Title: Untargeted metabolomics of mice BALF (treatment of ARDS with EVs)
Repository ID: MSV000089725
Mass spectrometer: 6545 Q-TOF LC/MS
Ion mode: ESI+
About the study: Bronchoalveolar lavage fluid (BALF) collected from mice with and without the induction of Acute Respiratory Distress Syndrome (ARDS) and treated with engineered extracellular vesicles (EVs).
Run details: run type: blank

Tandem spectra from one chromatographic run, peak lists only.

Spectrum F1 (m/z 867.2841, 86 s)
m/e | Intensity
525.1691 | 94
525.6679 | 77
695.7064 | 53
696.2211 | 500
696.7268 | 90
772.1624 | 20
805.8412 | 22
867.2830 | 1000

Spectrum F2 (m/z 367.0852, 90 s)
m/e | Intensity
69.0329 | 59
95.0499 | 60
125.0147 | 97
129.0129 | 64
145.0076 | 427
157.0067 | 140
159.0229 | 170
169.0135 | 86
171.0280 | 69
185.0010 | 162
185.0422 | 106
187.0181 | 271
199.0179 | 217
201.0356 | 51
203.0523 | 389
205.0301 | 126
205.0584 | 196
211.0158 | 395
225.0343 | 151
229.0301 | 461
241.0279 | 361
247.0419 | 1000
253.0307 | 173
259.0387 | 335
269.0264 | 62
271.0411 | 468
273.0552 | 59
277.0488 | 59
283.0429 | 262
289.0508 | 653
301.0534 | 214
307.0588 | 64
313.0495 | 62
319.0590 | 56
331.0598 | 125
349.0710 | 106

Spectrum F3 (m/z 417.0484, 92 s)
m/e | Intensity
115.0378 | 51
116.0692 | 84
127.0366 | 66
129.1028 | 70
158.9993 | 80
166.0830 | 91
170.9966 | 289
182.9945 | 68
201.0070 | 220
204.9863 | 42
219.0193 | 77
236.9873 | 88
243.0173 | 430
244.8743 | 89
254.9927 | 131
255.0100 | 81
261.0286 | 1000
273.0264 | 94
291.0409 | 100
310.8104 | 47
321.0479 | 238

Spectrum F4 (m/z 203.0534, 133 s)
m/e | Intensity
55.0178 | 80
85.9617 | 99
98.9751 | 97
104.9556 | 86
120.9528 | 199
122.9700 | 79
136.9851 | 237
137.9425 | 90
138.9643 | 194
140.9699 | 110
146.9577 | 52
152.9798 | 1000
154.9733 | 40
154.9826 | 59
156.9153 | 153
161.9113 | 83
166.9257 | 87
166.9569 | 167
166.9960 | 242
170.9913 | 325
185.0034 | 208

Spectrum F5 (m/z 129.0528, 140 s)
m/e | Intensity
56.9433 | 348
56.9636 | 159
62.9816 | 97
64.9976 | 86
68.9809 | 162
68.9979 | 377
79.0140 | 158
83.0071 | 69
84.9575 | 197
85.0139 | 120
92.9480 | 54
94.9863 | 169
97.0050 | 1000
109.0238 | 83
116.9273 | 138

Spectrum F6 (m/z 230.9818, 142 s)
m/e | Intensity
72.9379 | 194
80.9999 | 172
84.9594 | 785
85.0263 | 117
90.9690 | 264
96.9940 | 216
98.9762 | 413
106.9798 | 427
116.9271 | 135
122.9760 | 348
124.9911 | 1000
125.9350 | 490
126.9704 | 692
128.9409 | 396
150.9720 | 432
156.8897 | 225
159.9370 | 389
168.9781 | 246
176.0019 | 232
180.9796 | 748
181.0151 | 56
182.9357 | 224
183.0108 | 117
183.2150 | 46
186.9196 | 326
194.9693 | 85
195.9867 | 66
210.9906 | 220
212.9457 | 84

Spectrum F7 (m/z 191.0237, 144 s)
m/e | Intensity
84.9615 | 23
106.9513 | 41
136.9434 | 60
144.9905 | 54
145.0168 | 83
159.0482 | 30
162.9213 | 42
170.9954 | 87
172.9398 | 73
172.9869 | 557
174.9537 | 76
191.0235 | 1000

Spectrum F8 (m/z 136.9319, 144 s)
m/e | Intensity
60.9388 | 111
80.9617 | 95
92.9614 | 81
106.9444 | 61
108.9123 | 50
108.9884 | 87
118.9166 | 80
118.9365 | 91
118.9895 | 229
119.0094 | 126
119.1623 | 9
127.9346 | 53
136.9316 | 1000

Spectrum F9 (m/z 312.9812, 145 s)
m/e | Intensity
120.9528 | 98
160.9840 | 46
178.9942 | 110
191.9137 | 95
197.9665 | 185
208.9725 | 177
230.9541 | 292
234.9428 | 67
244.8657 | 72
248.9651 | 1000
267.8856 | 46
276.8681 | 126
276.9075 | 134
277.8927 | 49
294.9637 | 42
295.1612 | 109

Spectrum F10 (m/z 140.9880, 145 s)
m/e | Intensity
56.9641 | 319
58.9688 | 288
60.9590 | 194
68.9961 | 367
75.0028 | 276
76.9982 | 152
78.9483 | 333
78.9642 | 298
78.9834 | 482
79.0125 | 46
86.9741 | 327
92.9930 | 1000
93.0383 | 44
95.0074 | 959
96.9951 | 350
97.0803 | 322
104.9230 | 86
112.0127 | 275
112.9926 | 124
116.9311 | 183
118.9298 | 108
122.9416 | 412
122.9519 | 276
122.9742 | 199
123.0014 | 115
134.9419 | 724

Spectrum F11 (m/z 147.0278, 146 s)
m/e | Intensity
56.9427 | 86
57.0190 | 88
59.9942 | 65
60.9849 | 66
68.9823 | 1000
68.9962 | 362
83.0048 | 63
84.9597 | 250
86.9927 | 176
87.0089 | 93
88.9978 | 67
100.9317 | 82
101.0090 | 123
118.9192 | 81
128.9854 | 81

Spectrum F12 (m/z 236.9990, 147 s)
m/e | Intensity
62.9832 | 302
83.0071 | 65
84.9615 | 1000
98.9777 | 88
103.0138 | 409
103.0350 | 46
130.9325 | 252
131.0076 | 347
138.9627 | 631
144.9086 | 239
149.9097 | 437
154.9736 | 158
156.9454 | 277
172.0089 | 65
172.9806 | 550
174.9975 | 152
176.9823 | 812
177.0448 | 57
188.9924 | 150
192.1367 | 138
192.9454 | 335
194.1148 | 108
198.9818 | 209
200.9250 | 135
200.9598 | 429
201.8786 | 144
210.9191 | 475
218.9365 | 650

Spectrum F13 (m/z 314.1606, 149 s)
m/e | Intensity
121.0651 | 1000
152.1090 | 121
314.1613 | 154

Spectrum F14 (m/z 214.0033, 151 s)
m/e | Intensity
121.9903 | 66
140.0008 | 28
141.9731 | 25
151.9219 | 34
165.8123 | 25
167.9586 | 33
181.9509 | 42
190.9480 | 31
195.9467 | 70
204.9868 | 69
214.0017 | 1000

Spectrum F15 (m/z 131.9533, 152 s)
m/e | Intensity
55.9335 | 64
55.9921 | 123
57.0177 | 46
73.9477 | 123
78.9839 | 109
83.9284 | 55
84.9596 | 302
85.9443 | 64
85.9641 | 407
86.9734 | 89
90.0535 | 179
99.9323 | 182
101.0079 | 83
101.9395 | 93
101.9952 | 201
102.0567 | 70
103.9555 | 94
106.9311 | 72
106.9883 | 119
109.0057 | 269
113.9430 | 127
115.9947 | 1000
122.9478 | 93
126.9704 | 118

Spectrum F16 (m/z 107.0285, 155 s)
m/e | Intensity
56.9633 | 15
68.9951 | 28
71.9864 | 59
74.9289 | 67
75.0004 | 41
76.9802 | 38
77.0184 | 174
78.9957 | 29
88.9517 | 202
88.9878 | 47
89.0136 | 13
93.0150 | 28
97.9592 | 244
97.9809 | 49
107.0285 | 1000

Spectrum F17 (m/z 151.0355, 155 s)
m/e | Intensity
86.9562 | 82
88.9561 | 48
88.9687 | 140
90.9031 | 76
94.9589 | 17
102.9408 | 95
104.9658 | 94
107.9091 | 19
107.9310 | 37
117.9849 | 45
118.9813 | 131
121.0052 | 114
122.9480 | 116
122.9706 | 25
123.0083 | 15
127.9731 | 14
130.9656 | 19
132.9055 | 96
132.9607 | 250
132.9893 | 147
133.0264 | 339
133.0718 | 14
151.0368 | 1000

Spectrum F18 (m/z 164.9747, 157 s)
m/e | Intensity
56.9411 | 97
68.9807 | 166
78.9838 | 137
84.9587 | 272
86.9549 | 185
88.9519 | 239
88.9687 | 307
96.9933 | 109
97.1355 | 43
100.9304 | 241
102.9500 | 84
102.9699 | 413
104.9924 | 212
106.9628 | 63
116.9923 | 95
118.9217 | 69
118.9485 | 99
119.0080 | 126
120.9537 | 202
121.0319 | 45
128.9459 | 125
130.0497 | 150
132.9023 | 157
133.0200 | 54
134.9420 | 278
134.9669 | 96
135.9434 | 155
136.9322 | 97
138.0546 | 92
140.9856 | 44
146.9168 | 74
146.9597 | 1000
147.0044 | 216

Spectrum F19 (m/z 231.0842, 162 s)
m/e | Intensity
56.9620 | 58
78.9823 | 31
124.9880 | 33
126.9687 | 32
136.9623 | 7
157.0531 | 18
166.9538 | 25
168.9813 | 52
186.9906 | 133
194.8694 | 7
198.9392 | 49
198.9856 | 96
199.9397 | 38
203.9105 | 50
207.9129 | 22
207.9436 | 20
212.9963 | 48
231.0844 | 1000

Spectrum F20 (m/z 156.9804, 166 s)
m/e | Intensity
92.9492 | 27
113.0099 | 127
124.9244 | 17
124.9515 | 77
125.0118 | 71
126.9594 | 13
128.9926 | 17
138.9263 | 76
138.9707 | 94
139.0021 | 128
139.0181 | 156
139.9037 | 30
147.9096 | 10
147.9917 | 26
154.8480 | 6
156.9798 | 1000

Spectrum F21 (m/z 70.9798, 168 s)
m/e | Intensity
70.9810 | 213
71.0494 | 1000
71.0803 | 16
71.0945 | 7

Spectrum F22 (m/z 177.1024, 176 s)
m/e | Intensity
84.9605 | 207
98.9767 | 35
130.9655 | 556
144.9814 | 99
144.9919 | 72
149.1045 | 24
153.9755 | 40
158.9245 | 53
158.9948 | 56
159.0137 | 24
177.1022 | 1000

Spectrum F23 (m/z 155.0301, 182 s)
m/e | Intensity
95.0104 | 79
106.9518 | 57
122.9296 | 75
123.0038 | 1000
124.9641 | 182
135.0278 | 53
135.9034 | 70
136.9322 | 283
155.0302 | 812

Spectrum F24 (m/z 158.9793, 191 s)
m/e | Intensity
90.9785 | 26
113.0098 | 107
113.0430 | 7
114.9876 | 21
127.0219 | 37
133.9520 | 58
140.9232 | 56
141.0017 | 18
142.9665 | 52
149.9455 | 106
150.0188 | 127
158.9785 | 1000

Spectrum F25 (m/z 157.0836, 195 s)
m/e | Intensity
56.9632 | 273
68.9959 | 644
104.9059 | 227
111.0083 | 359
114.9851 | 244
115.9532 | 297
116.9310 | 514
119.9298 | 88
120.9527 | 1000
138.9612 | 600
157.0836 | 81

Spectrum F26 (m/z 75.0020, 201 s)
m/e | Intensity
56.9425 | 207
56.9653 | 23
65.9756 | 53
66.4959 | 190
66.5180 | 19
75.0021 | 1000

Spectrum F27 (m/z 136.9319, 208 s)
m/e | Intensity
86.9568 | 17
88.9549 | 38
92.9614 | 35
97.9557 | 62
104.9625 | 32
105.0096 | 45
108.9858 | 219
111.9469 | 38
118.9201 | 116
118.9573 | 94
118.9882 | 22
119.0094 | 150
119.0536 | 38
127.9559 | 91
127.9841 | 11
136.9325 | 1000

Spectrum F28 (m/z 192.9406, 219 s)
m/e | Intensity
128.9672 | 387
131.0654 | 323
132.9010 | 92
146.9764 | 292
147.0123 | 114
149.0147 | 23
160.9407 | 127
160.9773 | 115
161.0174 | 259
169.0387 | 131
173.9346 | 262
174.9707 | 233
175.0214 | 157
177.1236 | 21
192.9389 | 1000

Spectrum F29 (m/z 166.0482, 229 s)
m/e | Intensity
101.9471 | 20
130.9646 | 29
132.9604 | 55
133.9597 | 159
134.9577 | 62
147.9597 | 66
148.0061 | 89
149.9519 | 82
149.9820 | 85
150.0090 | 20
151.0237 | 54
166.0471 | 1000

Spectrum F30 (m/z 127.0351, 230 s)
m/e | Intensity
76.9960 | 51
79.0114 | 80
84.9594 | 40
95.0102 | 280
108.9600 | 57
109.0251 | 490
117.9990 | 37
127.0358 | 1000

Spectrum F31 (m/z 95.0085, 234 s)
m/e | Intensity
64.9992 | 74
75.0041 | 153
76.9976 | 185
80.9713 | 44
84.9592 | 17
92.9901 | 137
95.0088 | 1000

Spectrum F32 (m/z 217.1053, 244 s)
m/e | Intensity
65.0389 | 174
84.9597 | 375
88.9644 | 120
98.9760 | 284
109.0646 | 114
130.9419 | 33
136.9834 | 303
138.9744 | 65
139.0110 | 34
154.9483 | 118
154.9828 | 30
156.8572 | 86
161.0292 | 106
166.9579 | 176
166.9958 | 27
170.9086 | 141
170.9308 | 35
170.9549 | 129
171.1074 | 31
180.9203 | 26
180.9752 | 129
181.0067 | 88
184.8832 | 89
184.9689 | 104
186.8558 | 74
186.9976 | 22
190.8917 | 231
191.8914 | 192
198.8852 | 33
198.9342 | 496
198.9884 | 48
199.0218 | 76
199.9843 | 62
217.1051 | 1000

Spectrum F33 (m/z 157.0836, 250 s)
m/e | Intensity
56.9662 | 512
85.0746 | 160
92.9493 | 814
93.0787 | 213
94.9433 | 718
94.9825 | 34
105.0773 | 133
108.9430 | 323
114.9551 | 664
120.9415 | 355
121.0059 | 689
121.0303 | 70
124.9369 | 643
124.9554 | 171
124.9815 | 378
138.9646 | 264
157.0869 | 1000

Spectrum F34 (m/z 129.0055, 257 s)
m/e | Intensity
56.9421 | 521
56.9640 | 75
59.9484 | 116
64.9764 | 145
67.0188 | 72
68.9827 | 468
72.9363 | 47
76.9979 | 278
79.0133 | 87
83.0079 | 240
84.9612 | 645
85.0131 | 158
92.9465 | 88
97.0041 | 1000
100.9565 | 148
109.0213 | 218

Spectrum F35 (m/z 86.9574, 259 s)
m/e | Intensity
54.9451 | 49
58.9528 | 44
68.9822 | 1000
75.0013 | 102
86.9591 | 644

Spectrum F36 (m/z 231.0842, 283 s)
m/e | Intensity
134.9415 | 18
134.9525 | 11
156.8923 | 28
176.8969 | 10
191.9408 | 91
198.9104 | 27
198.9412 | 137
198.9877 | 33
199.0223 | 6
212.9201 | 24
212.9459 | 14
212.9693 | 33
213.9040 | 38
214.9195 | 81
216.2189 | 13
216.9366 | 54
231.0844 | 1000

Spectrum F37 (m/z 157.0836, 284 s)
m/e | Intensity
52.9496 | 285
74.9325 | 323
105.0049 | 500
111.0075 | 847
125.0040 | 634
157.0802 | 1000

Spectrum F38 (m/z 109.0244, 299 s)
m/e | Intensity
59.0055 | 31
68.9836 | 17
78.0076 | 97
79.0105 | 124
79.0419 | 5
84.9607 | 107
88.9646 | 16
89.0141 | 38
90.9784 | 12
109.0242 | 1000

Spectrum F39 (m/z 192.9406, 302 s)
m/e | Intensity
68.9816 | 144
70.0659 | 123
71.0661 | 73
77.0031 | 187
84.9596 | 1000
86.9523 | 77
88.9924 | 42
100.9327 | 344
116.9307 | 89
128.9453 | 62
128.9668 | 179
131.0057 | 51
132.9897 | 87
148.1108 | 54
156.9538 | 150
156.9765 | 127
160.9135 | 59
161.0163 | 41
174.8944 | 157
174.9660 | 107
175.0251 | 137
175.1309 | 68
192.9410 | 108

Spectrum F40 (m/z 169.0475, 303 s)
m/e | Intensity
90.9494 | 36
121.0128 | 39
123.0020 | 208
124.9876 | 62
133.0219 | 47
136.9308 | 767
136.9556 | 206
137.0202 | 231
140.9571 | 91
141.0023 | 36
141.1274 | 43
143.9485 | 76
151.0349 | 636
160.0347 | 124
169.0470 | 1000
